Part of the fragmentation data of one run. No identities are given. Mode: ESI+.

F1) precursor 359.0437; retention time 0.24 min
269.0485 (100), 359.0435 (77), 301.0384 (41), 199.9909 (39), 204.0246 (28), 132.0039 (25), 255.0327 (23), 257.0498 (21), 146.0183 (13), 315.0536 (12), 126.9747 (10), 270.0532 (9), 226.0079 (8), 175.0462 (6), 271.0606 (6), 287.0586 (6), 283.0289 (5), 243.0344 (5)

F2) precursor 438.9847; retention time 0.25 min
403.0081 (100), 381.0238 (26), 164.9295 (12), 404.0103 (10), 255.0344 (8), 199.9901 (8), 80.9488 (6), 135.0035 (5), 323.0190 (5), 82.9464 (5), 382.0224 (4), 196.8652 (4), 337.0400 (4), 207.0163 (4)

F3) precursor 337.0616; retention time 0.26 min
337.0616 (100), 279.0558 (81), 204.0243 (80), 132.0037 (59), 146.0186 (44), 203.0767 (40), 178.0090 (29), 175.0451 (24), 233.0504 (19), 138.0528 (16), 261.0465 (16), 221.0512 (13), 217.0555 (10), 160.0350 (10), 247.0651 (10), 189.0609 (9), 182.0423 (9), 235.0651 (8)

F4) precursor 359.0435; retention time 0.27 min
269.0482 (100), 359.0422 (66), 199.9899 (39), 301.0392 (37), 204.0253 (34), 257.0482 (29), 255.0339 (23), 132.0029 (22), 243.0338 (16), 146.0191 (13), 315.0556 (12), 270.0504 (9), 160.0345 (8), 283.0288 (8), 226.0076 (8), 126.9751 (8), 175.0468 (7), 138.0521 (6)

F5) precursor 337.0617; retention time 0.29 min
337.0611 (100), 279.0553 (60), 204.0242 (60), 132.0029 (48), 146.0189 (32), 203.0768 (28), 178.0090 (21), 175.0445 (19), 233.0508 (17), 261.0450 (11), 235.0661 (10), 221.0512 (8), 160.0351 (8), 138.0535 (8), 217.0547 (8), 205.0276 (7), 247.0649 (6), 280.0580 (6)

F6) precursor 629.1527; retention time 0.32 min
337.0621 (100), 338.0651 (12), 315.0800 (10), 331.0447 (5)

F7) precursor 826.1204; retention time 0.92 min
622.0283 (100), 188.0704 (31), 623.0316 (15), 205.0970 (13), 189.0737 (5)

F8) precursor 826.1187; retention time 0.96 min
622.0282 (100), 188.0709 (39), 623.0303 (18), 205.0968 (16), 189.0738 (5)

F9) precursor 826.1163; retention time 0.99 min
622.0287 (100), 188.0707 (40), 623.0312 (13), 205.0981 (13), 189.0755 (5)

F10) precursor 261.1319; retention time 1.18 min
261.1310 (100), 84.0445 (17), 86.0975 (7), 142.0529 (3), 170.1162 (2), 85.0491 (2), 198.1121 (2), 132.1012 (2)

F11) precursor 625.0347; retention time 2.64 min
622.0286 (100), 623.0312 (18), 540.0058 (11), 477.9896 (4)

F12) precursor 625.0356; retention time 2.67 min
622.0289 (100), 623.0320 (19), 540.0063 (11), 477.9905 (4)

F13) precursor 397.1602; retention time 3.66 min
397.1599 (100), 361.1837 (11), 234.1474 (1), 139.0717 (1), 115.9579 (1)

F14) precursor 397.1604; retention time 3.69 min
397.1600 (100), 361.1796 (4), 133.9712 (4), 362.1842 (3), 91.0542 (3), 380.2155 (2)

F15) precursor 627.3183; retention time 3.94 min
624.0329 (100), 627.3146 (40), 625.0323 (25), 542.0062 (8), 479.9951 (5)

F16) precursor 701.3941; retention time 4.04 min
701.3937 (100), 644.0150 (3)

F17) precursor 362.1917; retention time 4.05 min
218.1555 (100), 362.1917 (79), 177.1123 (72), 133.0885 (59)

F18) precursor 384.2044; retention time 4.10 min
384.2036 (100), 313.2112 (8)

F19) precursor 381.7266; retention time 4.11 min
133.0881 (100), 218.0984 (74), 234.1469 (68), 359.1861 (63), 240.1095 (63), 227.1166 (62)

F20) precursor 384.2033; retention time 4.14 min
205.1310 (100), 178.1203 (23), 183.1483 (14), 156.1393 (8), 206.1341 (7)

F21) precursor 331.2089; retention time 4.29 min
331.2084 (100), 255.1128 (33), 227.1170 (11), 329.1930 (5), 256.1176 (4), 241.0953 (3), 283.1104 (3), 187.0851 (2), 210.0904 (2), 240.0890 (2), 301.1190 (2), 227.0813 (2), 238.0838 (2), 284.1130 (2), 213.1037 (2), 228.1190 (2), 182.0978 (1)

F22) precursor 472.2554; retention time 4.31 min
472.2555 (100), 469.2455 (8), 290.2101 (4), 166.0888 (3), 133.0865 (3), 469.7402 (3), 277.0959 (2), 469.2017 (2), 470.2506 (2)

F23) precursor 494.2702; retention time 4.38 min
494.2689 (100), 491.1622 (32), 492.3018 (9), 491.7621 (8), 332.2227 (7), 300.1922 (4), 492.1656 (4), 333.2217 (3), 333.0639 (3), 491.2647 (3), 133.0888 (3), 464.2830 (3), 367.0492 (3)

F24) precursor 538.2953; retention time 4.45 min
538.2955 (100), 535.2847 (3), 535.7928 (3), 133.0863 (2), 536.2817 (2), 89.0599 (2), 177.1103 (1), 144.0787 (1)

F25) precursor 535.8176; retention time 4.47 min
177.1116 (100)

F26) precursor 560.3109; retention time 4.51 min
560.3090 (100), 387.2160 (10), 557.3059 (8), 557.7959 (5), 177.1183 (5), 199.0207 (5)

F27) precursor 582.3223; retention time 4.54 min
582.3213 (100), 579.3205 (6), 144.0765 (3), 133.0858 (2)

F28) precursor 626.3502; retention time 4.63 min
623.0319 (100), 624.0347 (32), 541.0065 (11), 559.0239 (6), 478.9914 (5), 622.0242 (5), 542.0147 (5)

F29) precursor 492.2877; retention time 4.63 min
346.2388 (100), 328.2298 (78), 474.2908 (54), 364.2486 (52)

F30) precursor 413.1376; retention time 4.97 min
142.9385 (100), 253.1950 (17), 213.1628 (11), 197.1331 (11), 145.1027 (8), 159.1159 (8), 157.1008 (7), 254.1979 (7), 144.9350 (7), 214.1658 (4)

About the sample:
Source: Homo sapiens
Instrument: maXis
Preparation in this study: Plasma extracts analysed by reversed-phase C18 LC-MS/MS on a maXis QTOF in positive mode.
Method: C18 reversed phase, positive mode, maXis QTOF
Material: blood plasma
Project: ONR - Human-Plasma - QTOF
Keywords: human, plasma
